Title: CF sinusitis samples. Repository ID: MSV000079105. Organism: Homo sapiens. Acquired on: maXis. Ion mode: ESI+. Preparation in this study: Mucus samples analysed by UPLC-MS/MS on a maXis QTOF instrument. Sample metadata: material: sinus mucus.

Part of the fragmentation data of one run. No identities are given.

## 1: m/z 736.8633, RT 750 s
(362.9248,1000),(226.9509,579),(670.6053,553),(270.9876,490),(158.9628,421),(431.9658,403),(470.9276,403),(591.9198,403)
(667.9139,390),(366.0080,358)

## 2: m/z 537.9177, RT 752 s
(200.9563,1000),(158.9641,635),(197.9790,536),(265.9638,403),(226.9556,375),(230.9346,318),(90.9755,294),(336.9412,280)
(128.9713,275),(132.9853,265)

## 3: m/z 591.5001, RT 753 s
(591.4976,1000),(158.9614,646),(226.9492,632),(416.7034,438),(301.2061,396),(181.0856,354),(90.9755,347),(362.8660,347)
(293.1677,340),(304.1770,333)

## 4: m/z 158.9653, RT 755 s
(146.0846,1000),(145.0778,876),(144.0782,535),(104.0477,473),(131.0632,457),(117.0572,411),(133.0763,310)

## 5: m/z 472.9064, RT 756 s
(200.9521,1000),(135.0026,607),(471.3304,423),(312.8813,399),(471.2515,399),(294.9424,363),(161.1418,339),(395.2043,310)
(150.1247,292),(129.9880,286)

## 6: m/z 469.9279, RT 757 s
(129.9878,1000),(200.9521,448),(207.1038,350),(197.9787,325),(265.9660,310),(333.2071,310),(131.0021,291),(308.8949,256)
(162.9431,251),(467.4924,241)

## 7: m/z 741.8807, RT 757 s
(226.9502,1000),(265.9635,986),(336.9283,384),(200.9548,381),(404.9200,253),(401.9398,247),(362.9431,205),(336.9668,182)
(402.9450,179),(466.2361,176)

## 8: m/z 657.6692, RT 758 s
(150.1284,1000),(151.1338,319),(226.9515,251),(591.4902,209),(150.0784,84),(655.3516,83),(287.9603,80),(146.9859,79)
(336.9522,74),(498.8998,74)

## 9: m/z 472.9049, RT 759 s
(200.9550,1000),(471.3250,667),(129.9881,625),(135.0036,611),(130.9944,486),(226.9537,438),(385.3047,431),(134.0193,424)
(235.0997,417),(265.9526,417)

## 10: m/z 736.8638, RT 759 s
(226.9527,1000),(430.9269,534),(362.9312,300),(270.9825,260),(498.9021,242),(227.9502,231),(446.9051,231),(353.2817,227)
(670.6151,227),(243.9392,224)

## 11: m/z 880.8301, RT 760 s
(605.9007,1000),(226.9527,941),(472.9136,597),(608.8904,584),(537.9169,539),(677.9294,520),(430.9196,513),(741.8817,513)
(682.0033,487),(150.1223,435)

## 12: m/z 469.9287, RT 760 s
(200.9515,1000),(129.9877,886),(197.9804,729),(265.9602,506),(158.9652,494),(162.0602,380),(468.2752,367),(226.9487,313)
(317.2085,301),(224.1262,253)

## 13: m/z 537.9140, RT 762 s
(200.9530,1000),(265.9664,491),(158.9642,410),(197.9743,380),(472.2717,310),(226.9525,295),(230.9328,269),(536.4026,262)
(226.9836,240),(466.2919,221)

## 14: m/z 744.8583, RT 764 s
(404.9153,1000),(469.9250,962),(472.9066,787),(226.9545,716),(336.9326,699),(474.9531,546),(608.8651,486),(430.9212,475)
(265.9567,415),(406.9460,415)

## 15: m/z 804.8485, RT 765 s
(226.9537,1000),(430.9213,466),(770.8707,408),(498.9018,402),(265.9753,351),(523.1826,351),(772.8611,322),(500.9008,316)
(495.1890,299),(616.1995,299)

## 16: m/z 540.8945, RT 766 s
(135.0064,1000),(129.9868,683),(200.9535,646),(538.5930,432),(270.9731,383),(265.9678,375),(226.9492,300),(216.8918,280)
(158.9614,259),(197.9729,259)

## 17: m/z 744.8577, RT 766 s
(472.9084,1000),(226.9525,951),(474.9510,581),(406.9593,414),(469.9265,387),(362.9251,378),(404.9149,360),(473.9080,356)
(401.9460,342),(540.8945,338)

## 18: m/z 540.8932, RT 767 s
(200.9539,1000),(135.0035,349),(132.9859,258),(538.5953,240),(255.2948,214),(336.9266,207),(129.9848,173),(244.1164,160)
(197.9779,155),(265.9654,150)

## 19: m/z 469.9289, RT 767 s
(200.9537,1000),(129.9889,823),(265.9656,746),(312.8928,458),(198.0849,332),(281.0953,304),(172.1178,298),(135.0604,293)
(197.9782,271),(367.1893,254)

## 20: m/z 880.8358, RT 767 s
(226.9520,1000),(472.9027,733),(336.9296,657),(404.9139,557),(537.9307,510),(158.9672,490),(540.9012,490),(469.9411,471)
(270.9783,443),(401.9412,443)

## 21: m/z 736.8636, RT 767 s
(226.9550,1000),(430.9105,901),(636.9175,489),(635.8782,482),(498.9214,468),(499.9035,454),(498.8931,433),(524.3303,433)
(397.1374,426),(159.0341,390)

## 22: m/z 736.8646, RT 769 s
(226.9539,1000),(430.9171,542),(362.9337,402),(396.9391,349),(185.0818,336),(228.9699,319),(294.9424,319),(158.9728,306)
(184.0760,297),(480.9395,292)

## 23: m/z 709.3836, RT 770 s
(226.9512,1000),(709.3839,667),(158.9637,471),(644.5963,423),(352.9040,397),(312.0440,386),(645.5453,349),(228.9549,333)
(371.1470,328),(448.9438,328)

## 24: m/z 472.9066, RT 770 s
(135.0033,1000),(158.9614,721),(200.9523,546),(129.9913,407),(415.2908,360),(471.3307,355),(176.0698,297),(181.0776,297)
(226.9566,279),(106.9497,267)

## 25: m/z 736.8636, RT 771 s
(226.9543,1000),(430.9194,854),(362.9221,507),(532.9006,263),(498.9094,248),(242.9259,223),(531.8858,212),(432.9343,208)
(420.8698,204),(333.1635,197)

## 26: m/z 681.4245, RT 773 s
(681.4254,1000),(270.9800,500),(226.9512,488),(381.1404,394),(200.9551,329),(679.4590,309),(437.2202,301),(147.1210,256)
(513.2427,240),(336.9287,232)

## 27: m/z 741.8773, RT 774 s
(226.9541,1000),(265.9644,754),(200.9540,675),(336.9285,660),(404.9138,540),(333.9534,402),(227.9502,341),(430.9221,298)
(158.9660,279),(474.9570,245)

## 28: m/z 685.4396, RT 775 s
(685.4462,1000),(226.9544,992),(336.9303,434),(683.3947,281),(618.5190,277),(682.4747,273),(480.3112,257),(174.0081,249)
(200.9509,245),(352.9265,241)

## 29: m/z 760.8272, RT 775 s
(226.9500,1000),(473.9123,405),(362.9269,376),(420.8935,356),(434.9699,324),(265.9666,275),(265.8553,263),(539.2411,251)
(152.1358,243),(727.5192,231)

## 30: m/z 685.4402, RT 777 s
(226.9542,1000),(685.4418,593),(158.9672,428),(617.5174,424),(417.2439,292),(683.4224,275),(311.9373,267),(200.9534,254)
(232.8955,254),(265.9559,254)

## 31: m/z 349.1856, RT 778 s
(349.1857,1000),(193.0862,225),(240.0538,214),(239.0250,183),(329.1760,183),(315.1383,172),(347.3664,169),(90.9774,157)
(142.9555,142),(231.0647,139)

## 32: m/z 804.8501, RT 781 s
(226.9519,1000),(634.8769,235),(362.9256,170),(200.9607,168),(566.9144,148),(702.8986,148),(801.5405,141),(540.9154,136)
(90.9774,125),(184.0775,119)

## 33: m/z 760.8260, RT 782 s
(226.9536,1000),(352.8996,522),(362.9305,456),(158.9658,390),(420.8835,374),(200.9550,255),(230.9286,198),(265.9576,192)
(228.9556,186),(129.9881,182)

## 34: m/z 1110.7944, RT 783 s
(226.9534,1000),(702.8554,643),(770.8452,493),(702.8899,394),(244.9411,385),(700.8633,352),(589.4384,314),(1023.2971,277)
(1017.4040,272),(702.8998,253)

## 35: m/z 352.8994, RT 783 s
(216.9220,1000),(226.9553,696),(287.1268,488),(148.9590,480),(351.1527,480),(123.0381,472),(351.1860,456),(90.9800,424)
(263.1203,400),(312.1389,392)

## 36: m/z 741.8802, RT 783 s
(226.9542,1000),(336.9285,869),(184.0732,613),(200.9535,585),(404.9096,530),(265.9649,402),(401.9436,338),(469.9291,323)
(472.9103,216),(333.9480,192)

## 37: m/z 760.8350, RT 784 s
(226.9520,1000),(420.8842,537),(352.8952,450),(184.0718,407),(362.9257,354),(164.0092,257),(294.9389,254),(422.8912,254)
(158.9689,221),(474.3586,193)

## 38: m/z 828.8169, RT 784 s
(226.9547,1000),(420.8806,498),(624.8477,481),(498.8964,433),(430.9182,401),(362.9291,374),(488.8800,363),(558.8535,294)
(645.4594,263),(583.8853,225)

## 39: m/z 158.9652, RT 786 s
(145.0763,1000),(146.0869,837),(131.0618,487),(91.0571,453),(157.0875,385),(144.0832,333)

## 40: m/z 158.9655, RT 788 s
(146.0889,1000),(130.0698,600),(104.0471,400),(145.0755,392)

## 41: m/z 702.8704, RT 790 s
(226.9538,1000),(362.9295,245),(294.9402,136),(430.9167,119),(158.9649,101),(227.9570,65),(498.9074,47),(184.0746,39)
(364.9366,29),(363.9362,24)

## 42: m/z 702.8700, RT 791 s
(226.9537,1000),(362.9294,247),(430.9190,106),(158.9646,100),(294.9410,80),(184.0721,64),(227.9594,35),(566.8885,24)
(363.9316,21)

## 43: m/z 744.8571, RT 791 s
(336.9326,1000),(200.9530,874),(226.9537,738),(184.0735,688),(404.9179,628),(472.9095,246),(158.9656,227),(362.9277,176)
(430.9124,169),(337.9470,150)

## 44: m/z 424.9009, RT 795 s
(214.9178,1000),(220.9360,442),(232.9296,425),(339.2184,309),(184.0706,281),(250.9405,269),(368.1962,261),(204.9328,258)
(352.8944,218),(323.8823,198)

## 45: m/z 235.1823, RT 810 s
(200.9482,1000),(198.9161,536),(182.9060,500),(144.0020,393),(170.9657,362),(154.9075,357),(114.9194,352),(173.9110,352)
(201.9349,352),(164.9204,347)

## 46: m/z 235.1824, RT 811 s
(173.9268,1000),(172.9596,957),(113.9643,692),(198.9265,692),(183.9410,675),(116.9324,649),(201.9537,624),(145.9550,590)
(155.9298,590),(191.9436,590)

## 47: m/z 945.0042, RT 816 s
(944.9982,1000),(750.7303,597),(706.5176,492),(830.6242,420),(837.0087,411),(766.6603,371),(827.3005,331),(930.4844,307)
(848.4074,258),(926.5911,218)

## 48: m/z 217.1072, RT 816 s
(128.9864,1000),(200.0073,949),(181.9839,829),(202.9603,658),(146.9940,607),(192.9509,598),(200.9499,598),(183.0298,573)
(136.9939,556),(201.9579,556)

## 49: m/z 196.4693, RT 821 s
(156.9642,1000),(174.9722,968),(138.9525,489),(116.9324,312),(101.9465,298),(116.9754,289),(134.9397,272),(194.9018,237)
(144.9685,228),(125.0040,202)

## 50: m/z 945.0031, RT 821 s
(944.9916,1000),(340.0719,372),(784.6742,295),(624.8654,252),(943.2463,252),(903.0433,246),(809.4351,240),(780.5931,224)
(806.6517,208),(514.7813,197)

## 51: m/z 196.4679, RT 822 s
(174.9745,1000),(156.9630,610),(138.9534,560),(106.9928,314),(135.9477,281),(179.9679,267),(181.1178,260),(100.9942,256)
(161.9563,242),(152.9480,227)

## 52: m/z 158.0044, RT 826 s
(133.9803,1000),(116.9316,742),(115.0718,531),(125.9560,523),(118.9250,484),(124.9751,469),(115.9711,445),(122.9533,430)
(138.9572,406),(133.0740,398)

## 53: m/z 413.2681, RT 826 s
(370.8824,1000),(274.8880,875),(334.8656,800),(256.8844,612),(310.9214,533),(314.8557,533),(332.8719,500),(294.9073,396)
(369.8873,383),(352.8707,379)

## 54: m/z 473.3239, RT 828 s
(473.3185,1000),(327.8846,354),(354.8733,325),(316.8931,317),(375.1105,300),(376.3952,283),(380.1692,283),(347.1476,279)
(330.3505,271),(200.0603,267)

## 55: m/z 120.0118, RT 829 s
(116.9302,1000),(98.9585,496),(97.9908,438),(106.0643,430)

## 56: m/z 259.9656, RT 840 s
(236.9503,1000),(200.9311,707),(218.9387,339),(198.9145,328),(219.9376,328),(143.9972,257),(202.9218,257),(252.9583,246)
(234.9468,217),(238.9466,217)
